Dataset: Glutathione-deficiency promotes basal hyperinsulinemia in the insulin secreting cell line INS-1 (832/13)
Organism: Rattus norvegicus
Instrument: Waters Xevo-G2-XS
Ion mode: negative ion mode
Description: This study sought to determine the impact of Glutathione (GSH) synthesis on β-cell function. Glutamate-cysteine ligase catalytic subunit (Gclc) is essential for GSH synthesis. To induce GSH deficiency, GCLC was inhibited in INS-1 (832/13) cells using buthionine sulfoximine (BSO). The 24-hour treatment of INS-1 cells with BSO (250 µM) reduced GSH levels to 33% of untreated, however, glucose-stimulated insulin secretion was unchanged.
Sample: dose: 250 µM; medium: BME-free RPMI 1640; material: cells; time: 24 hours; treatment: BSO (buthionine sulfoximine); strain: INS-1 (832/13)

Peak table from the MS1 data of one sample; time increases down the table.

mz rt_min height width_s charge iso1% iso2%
400.110 5.41 1.2e4 5 1 26 12
154.946 5.42 2.0e4 7 - - -
232.922 5.42 1.2e4 10 - - -
390.143 5.42 9.2e3 2 1 16 -
165.040 5.42 6.4e3 9 - - -
310.109 5.42 5.8e3 2 - - -
442.163 5.42 5.6e3 2 1 25 -
283.111 5.42 2.1e4 2 - - -
215.039 5.42 1.6e4 3 - - -
212.223 5.42 1.2e4 153 - - -
130.060 5.42 9.7e3 2 - - -
116.070 5.42 6.2e3 15 - - -
187.108 5.45 6.5e3 3 - - -
515.677 5.48 6.8e3 3 2 45 -
252.098 5.48 5.7e3 5 - - -
222.037 5.48 4.9e3 6 - - -
505.098 5.49 5.6e3 3 1 19 -
364.060 5.49 5.4e3 5 1 17 -
241.013 5.49 5.1e4 3 - - -
203.027 5.49 2.9e4 4 1 6 -
400.128 5.49 1.6e4 2 1 16 -
186.036 5.49 1.5e4 4 - - -
341.095 5.49 1.1e4 4 - - -
423.095 5.49 7.8e3 3 - - -
140.031 5.49 7.3e3 4 - - -
482.130 5.49 7.0e3 2 - - -
263.103 5.49 7.0e3 3 - - -
268.128 5.49 5.4e3 3 - - -
564.136 5.49 5.0e3 2 - - -
378.130 5.50 2.2e4 3 1 16 8
454.184 5.50 1.3e4 4 1 27 9
74.023 5.50 1.3e4 3 - - -
341.092 5.50 1.1e4 3 - - -
382.050 5.50 6.1e3 2 - - -
514.670 5.50 5.8e3 3 2 57 -
431.153 5.50 5.7e3 8 - - -
130.086 5.50 5.2e3 33 - - -
481.181 5.50 8.7e3 4 - - -
245.329 5.53 1.7e4 2 - - -
187.097 5.53 1.3e4 2 - - -
247.048 5.53 1.2e4 3 - - -
386.082 5.53 1.1e4 3 - - -
501.662 5.53 7.5e3 4 2 53 -
152.994 5.54 1.6e4 2 - - -
248.970 5.54 1.1e4 21 - - -
171.005 5.54 6.9e3 2 - - -
330.018 5.54 5.5e3 3 - - -
78.957 5.54 7.6e3 2 - - -
218.009 5.55 8.5e3 5 - - -
427.101 5.55 5.9e3 4 - - -
124.006 5.56 6.1e4 4 1 3 4
166.017 5.56 1.3e4 4 - - -
253.087 5.56 9.8e3 2 - - -
430.155 5.56 2.1e4 7 - - -
286.366 5.56 2.0e4 3 - - -
371.037 5.56 8.2e3 4 - - -
374.094 5.56 7.8e3 4 1 16 7
595.106 5.56 6.2e3 3 1 14 -
268.048 5.56 5.6e3 3 - - -
562.163 5.58 3.2e4 3 1 24 12
217.109 5.58 1.2e4 6 - - -
251.097 5.58 8.1e4 4 - - -
327.086 5.58 1.1e4 3 1 28 12
283.104 5.58 6.2e3 6 - - -
345.080 5.59 4.6e4 3 1 12 27
313.079 5.59 6.8e3 9 1 23 -
360.136 5.60 1.7e4 3 1 20 -
177.040 5.63 2.4e4 3 1 11 -
195.302 5.63 1.9e4 3 - - -
336.090 5.63 1.2e4 3 1 16 -
327.093 5.63 8.9e3 3 - - -
162.029 5.64 3.0e4 6 1 10 -
156.026 5.64 1.6e4 4 - - -
215.064 5.64 1.2e4 3 - - -
171.037 5.64 1.2e4 3 - - -
154.946 5.65 2.0e4 8 - - -
74.023 5.65 9.5e3 4 - - -
172.957 5.65 3.5e4 9 - - -
165.040 5.65 2.1e4 5 - - -
325.184 5.65 5.1e3 8 - - -
232.925 5.66 1.5e4 5 - - -
360.107 5.66 5.2e3 2 - - -
301.074 5.67 7.3e3 3 - - -
198.088 5.67 6.6e3 3 - - -
427.096 5.68 7.7e3 4 1 20 -
419.182 5.68 1.1e4 3 1 23 -
398.121 5.69 7.5e3 8 - - -
196.993 5.70 1.1e4 5 - - -
242.079 5.70 3.4e4 3 1 10 -
387.106 5.70 1.9e4 3 1 16 -
343.080 5.71 3.7e4 3 - - -
447.208 5.72 8.9e3 2 1 24 -
469.158 5.72 5.4e3 8 - - -
427.099 5.73 1.2e4 3 1 18 9
460.163 5.73 7.7e3 4 - - -
291.117 5.73 5.0e3 3 - - -
371.036 5.73 2.9e4 5 1 10 -
433.056 5.73 7.5e3 4 1 16 14
460.169 5.73 7.0e3 2 1 29 -
579.207 5.73 6.4e3 5 - - -
546.140 5.74 1.5e4 4 1 20 16
368.062 5.74 6.9e4 3 1 10 6
308.042 5.74 3.9e4 3 1 10 5
617.091 5.74 6.2e3 3 1 19 17
475.068 5.75 4.1e4 3 1 14 12
166.250 5.75 3.4e4 2 - - -
904.158 5.75 3.2e4 2 1 27 20
573.128 5.75 2.4e4 2 1 21 15
595.357 5.75 2.0e4 2 - - -
79.956 5.75 1.8e4 3 - - -
136.006 5.75 1.6e4 3 1 6 -
287.372 5.75 1.1e4 2 - - -
355.024 5.75 7.2e3 3 - - -
218.009 5.75 6.5e3 3 - - -
80.964 5.75 6.2e3 3 - - -
611.083 5.75 6.2e3 3 1 20 19
354.046 5.76 1.3e4 3 - - -
187.999 5.76 9.0e3 4 1 8 -
341.107 5.76 2.8e4 4 - - -
196.028 5.76 6.8e3 4 - - -
344.019 5.76 5.1e3 4 1 15 51
377.084 5.77 1.1e4 4 1 16 34
502.112 5.77 2.4e4 2 1 15 16
270.221 5.77 6.9e3 4 - - -
473.086 5.77 6.2e3 2 - - -
535.179 5.78 1.4e4 2 1 21 11
404.104 5.78 1.1e4 5 1 18 -
506.153 5.78 6.9e3 2 1 28 -
102.055 5.78 7.8e3 3 - - -
562.136 5.78 6.0e3 2 - - -
209.058 5.79 1.2e4 3 1 19 -
248.970 5.79 1.1e4 5 - - -
469.155 5.79 5.4e3 3 - - -
290.087 5.79 2.6e4 3 - - -
253.084 5.79 2.5e4 3 1 12 8
164.037 5.79 1.0e4 3 - - -
398.121 5.79 7.4e3 3 1 20 -
172.957 5.80 3.0e4 3 - - -
154.946 5.80 1.7e4 3 - - -
196.993 5.80 1.1e4 3 - - -
232.925 5.80 9.4e3 3 - - -
322.070 5.80 8.2e3 3 - - -
165.018 5.80 7.2e3 2 - - -
355.115 5.80 1.2e4 2 - - -
150.041 5.80 4.9e3 13 - - -
487.176 5.81 1.3e4 2 1 22 -
355.119 5.81 1.2e4 3 - - -
421.136 5.81 5.7e3 1 1 22 -
454.110 5.81 1.9e4 2 1 17 -
332.088 5.81 1.9e4 2 1 16 -
361.114 5.81 1.5e4 2 1 16 -
251.097 5.81 7.5e3 5 - - -
405.141 5.82 3.8e4 9 - - -
167.043 5.82 1.8e4 8 - - -
292.059 5.83 1.2e4 3 - - -
227.066 5.83 4.7e4 5 - - -
395.113 5.83 9.9e3 5 1 19 -
508.195 5.83 7.3e3 9 1 25 -
296.086 5.83 6.3e3 8 - - -
313.435 5.84 6.8e4 6 - - -
481.166 5.84 5.6e4 4 1 17 3
314.289 5.84 3.0e4 5 - - -
649.215 5.84 1.3e4 3 1 23 7
162.029 5.84 1.3e4 11 - - -
118.040 5.84 1.3e4 7 - - -
270.221 5.84 8.8e3 2 - - -
985.318 5.84 6.6e3 3 1 37 14
145.286 5.84 7.6e4 1 - - -
145.859 5.84 2.8e4 2 - - -
817.268 5.84 1.1e4 4 1 33 11
288.087 5.84 1.1e4 3 1 18 -
101.070 5.84 9.6e3 4 - - -
125.035 5.84 4.8e3 4 - - -
329.086 5.85 1.2e4 6 1 14 12
221.092 5.85 5.1e3 2 - - -
406.144 5.85 5.7e3 10 - - -
288.091 5.86 1.0e4 3 1 19 -
1199.062 5.88 7.9e3 3 2 153 -
248.970 5.88 9.8e3 3 - - -
269.162 5.88 6.0e3 2 - - -
423.253 5.88 4.8e3 4 - - -
248.973 5.89 1.0e4 7 - - -
270.164 5.89 9.4e3 2 - - -
217.064 5.89 9.1e3 3 1 15 -
104.034 5.89 6.1e4 4 1 4 -
231.057 5.89 1.3e4 5 - - -
186.037 5.89 6.0e3 6 - - -
299.096 5.92 7.7e4 3 1 10 2
303.110 5.92 2.2e4 3 1 10 -
131.045 5.92 9.5e3 4 - - -
272.086 5.93 7.7e4 5 1 9 -
251.097 5.93 5.5e3 4 - - -
255.232 5.94 6.1e3 4 - - -
322.111 5.94 8.2e4 3 1 11 2
154.946 5.94 8.1e3 6 - - -
282.065 5.94 7.3e3 4 - - -
196.994 5.94 5.8e3 3 1 16 13
172.957 5.95 1.3e4 6 - - -
358.122 5.95 4.1e4 3 1 16 -
239.040 5.96 6.1e3 4 - - -
